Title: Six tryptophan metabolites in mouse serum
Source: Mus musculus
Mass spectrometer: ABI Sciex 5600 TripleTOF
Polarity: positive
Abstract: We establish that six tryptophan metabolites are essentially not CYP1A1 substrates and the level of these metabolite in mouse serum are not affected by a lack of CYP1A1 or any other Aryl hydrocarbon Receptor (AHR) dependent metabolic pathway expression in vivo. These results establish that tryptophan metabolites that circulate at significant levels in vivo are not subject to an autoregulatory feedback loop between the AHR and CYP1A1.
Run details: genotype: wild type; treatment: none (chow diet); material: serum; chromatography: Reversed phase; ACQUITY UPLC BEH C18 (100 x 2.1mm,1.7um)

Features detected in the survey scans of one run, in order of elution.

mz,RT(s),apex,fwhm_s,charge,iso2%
313.1416,153,5.2e2,10,-,-
313.0870,153,3.7e2,21,-,-
149.0186,153,3.6e2,13,-,-
301.1373,153,3.1e2,16,-,-
230.1378,153,2.9e2,16,-,-
336.1211,153,1.4e2,16,-,-
339.1734,156,2.2e3,18,-,-
655.1682,156,2.0e3,8,1,11
275.1093,156,1.4e3,10,-,-
328.0873,156,1.0e3,8,-,-
144.0644,156,5.7e2,16,-,-
289.0875,156,3.4e2,10,-,-
162.0558,156,2.5e2,13,-,-
335.1247,156,2.3e2,28,-,-
386.1062,156,2.2e2,18,-,-
393.2942,156,1.6e2,16,-,-
173.0777,158,1.2e3,8,-,-
199.0566,158,7.7e2,13,-,-
381.0826,158,7.6e2,8,-,-
281.0726,158,5.7e2,10,-,-
308.0842,158,5.3e2,31,-,-
279.1534,158,3.7e2,10,-,-
124.9636,158,8.0e1,16,-,-
367.1483,161,1.6e3,16,-,-
243.0828,161,1.5e3,13,1,-
239.0989,161,8.7e2,8,-,-
217.1165,161,4.9e2,10,-,-
305.0842,161,3.0e2,13,-,-
141.0530,161,2.3e2,10,-,-
388.0837,161,1.5e2,16,-,-
127.0733,161,1.5e2,13,-,-
204.0556,161,9.5e1,10,-,-
211.0567,163,4.7e2,10,-,-
185.0790,163,4.3e2,13,-,-
267.1305,163,3.7e2,8,-,-
354.1275,163,2.2e2,8,-,-
373.0990,163,1.4e2,31,-,-
171.0629,163,1.3e2,10,-,-
56.0113,163,1.0e2,16,-,-
140.0671,166,3.0e2,23,-,-
280.1025,168,9.2e2,13,-,-
141.9574,168,6.8e2,83,-,-
301.0810,168,5.8e2,10,-,-
269.1096,168,4.7e2,10,-,-
212.0882,168,3.5e2,8,-,-
97.9676,168,2.8e2,109,-,-
208.9425,168,1.6e2,13,-,-
113.1063,168,1.1e2,16,-,-
237.0854,171,6.9e2,10,-,-
343.0987,171,1.5e2,16,-,-
303.0692,174,1.6e3,13,-,-
107.0483,174,1.6e3,8,-,-
199.1058,174,2.6e2,28,-,-
118.0643,174,2.4e2,8,-,-
117.0547,174,9.7e1,21,-,-
159.9622,174,9.4e1,16,-,-
139.9626,174,7.0e1,18,-,-
137.0446,176,5.2e2,18,-,-
164.9200,176,2.8e2,16,-,-
394.1283,179,3.6e2,16,-,-
373.1578,181,1.1e3,13,-,-
158.9602,181,6.1e2,60,-,-
117.9333,181,2.2e2,44,-,-
89.9386,181,1.5e2,23,-,-
68.9930,181,1.5e2,23,-,-
366.1627,184,1.2e3,13,-,-
414.0961,184,6.2e2,8,-,-
189.0746,184,2.7e2,8,-,-
79.0204,184,1.2e2,119,-,-
308.0847,187,3.0e2,16,-,-
313.1380,187,2.1e2,21,-,-
194.1166,187,1.5e2,26,-,-
555.1063,187,7.0e1,10,-,-
205.0149,189,1.5e3,10,-,-
127.0724,189,1.2e3,8,-,-
53.0128,189,6.1e2,10,-,-
116.0708,189,1.6e2,18,-,-
245.0779,192,1.4e2,28,-,-
185.0796,194,1.8e3,10,-,-
149.0585,194,5.5e2,21,-,-
167.0688,194,5.0e2,8,-,-
302.0066,194,2.4e2,26,-,-
506.1014,194,1.9e2,16,-,-
183.0675,194,1.6e2,23,-,-
190.9332,194,1.3e2,18,-,-
275.1600,194,9.3e1,16,-,-
161.0952,200,1.6e2,18,-,-
113.1060,200,1.5e2,26,-,-
158.0804,200,1.4e2,31,-,-
279.1344,202,2.1e3,16,-,-
137.0587,202,6.6e2,8,-,-
155.0692,202,6.1e2,8,-,-
96.9599,202,1.8e2,78,-,-
127.0382,202,1.5e2,16,-,-
55.0053,202,1.1e2,23,-,-
107.0482,202,9.0e1,16,-,-
114.9696,202,8.0e1,16,-,-
122.0956,202,7.2e1,26,-,-
330.0805,205,1.9e3,8,-,-
131.9287,205,2.2e2,70,-,-
163.0759,205,1.7e2,16,-,-
210.9234,205,1.2e2,16,-,-
193.9198,205,1.1e2,18,-,-
341.0884,205,9.0e1,10,-,-
145.9280,205,7.5e1,26,-,-
89.9385,207,9.4e1,18,-,-
412.1691,210,1.3e3,10,1,-
139.0744,210,2.6e2,13,-,-
369.1574,212,3.4e2,10,-,-
306.9840,212,2.6e2,18,-,-
82.9958,212,2.6e2,18,-,-
142.9377,212,2.5e2,28,-,-
249.1844,212,2.2e2,23,-,-
157.0822,218,5.4e2,23,-,-
206.0436,218,4.3e2,8,-,-
821.3642,218,2.1e2,18,-,-
326.2049,218,1.1e2,26,-,-
165.0534,220,7.9e2,13,-,-
313.1394,220,3.3e2,13,-,-
194.1172,220,2.2e2,26,-,-
210.9223,223,1.6e2,23,-,-
255.9869,223,1.0e2,10,-,-
339.1200,225,9.3e2,8,-,-
118.0853,225,5.2e2,91,1,-
83.9960,225,6.1e1,13,-,-
392.1429,228,1.6e2,8,-,-
55.0090,228,1.5e2,23,-,-
146.0585,231,5.6e2,13,-,-
166.0850,231,4.2e2,16,-,-
195.1004,231,2.6e2,10,-,-
255.0593,231,1.7e2,18,-,-
127.0382,231,1.3e2,21,-,-
271.1139,233,1.3e3,10,-,-
213.1109,233,7.1e2,10,-,-
182.0809,233,2.9e2,10,-,-
177.0896,233,2.9e2,10,-,-
392.2868,233,1.7e2,39,-,-
279.0911,233,1.7e2,52,-,-
309.2022,233,1.6e2,57,-,-
145.0484,233,1.3e2,49,-,-
639.3785,233,1.2e2,41,-,-
204.9795,233,1.1e2,18,-,-
145.9283,233,7.2e1,18,-,-
53.8435,233,7.0e1,18,-,-
156.9649,233,6.5e1,21,-,-
84.9589,233,5.3e1,21,-,-
199.0956,236,1.3e3,8,-,-
181.0852,236,4.4e2,10,-,-
163.0731,236,3.6e2,13,-,-
164.9182,236,2.7e2,49,-,-
236.9412,236,2.5e2,36,-,-
820.8619,236,2.2e2,26,-,-
185.0794,236,1.8e2,16,-,-
462.1876,236,1.6e2,18,-,-
295.0909,236,1.4e2,23,-,-
275.8886,236,1.2e2,21,-,-
177.9480,236,1.2e2,16,-,-
234.9464,236,1.2e2,57,-,-
114.9694,236,1.1e2,26,-,-
115.9628,236,8.3e1,21,-,-
98.9604,236,7.0e1,21,-,-
129.0529,236,6.6e1,18,-,-
417.2158,238,1.2e3,16,-,-
207.0616,238,5.0e2,10,-,-
122.9629,238,3.2e2,171,-,-
153.0898,238,1.1e2,16,-,-
193.9196,241,1.9e2,28,-,-
384.3087,241,1.9e2,78,-,-
143.9577,241,1.3e2,26,-,-
182.9616,241,1.1e2,23,-,-
133.9271,241,1.1e2,21,-,-
393.2931,241,7.6e1,21,-,-
81.9369,241,6.1e1,21,-,-
180.0620,244,3.0e2,16,-,-
199.0569,244,2.2e2,10,-,-
190.0491,246,1.6e3,13,-,-
149.0747,246,4.2e2,10,-,-
160.0749,246,2.7e2,8,-,-
313.1420,246,1.8e2,39,-,-
113.0587,246,8.4e1,31,-,-
235.1676,246,7.7e1,41,-,-
141.0905,249,1.3e3,16,-,-
509.1322,249,5.8e2,16,1,-
140.0674,249,4.5e2,39,-,-
245.0996,249,3.3e2,10,-,-
132.1007,249,2.1e2,18,-,-
359.1273,251,1.5e3,10,-,-
347.0371,251,7.1e2,13,-,-
332.0889,251,3.1e2,21,-,-
356.9936,251,2.6e2,10,-,-
340.1576,251,2.1e2,13,-,-
341.0907,251,2.1e2,13,-,-
72.0801,251,1.2e2,18,-,-
123.0547,251,1.0e2,21,-,-
155.0696,254,2.0e3,10,-,-
367.1357,254,7.0e2,21,-,-
109.0640,254,5.2e2,18,-,-
197.0872,254,3.7e2,13,-,-
81.0695,254,3.0e2,16,-,-
436.3434,254,1.3e2,31,-,-
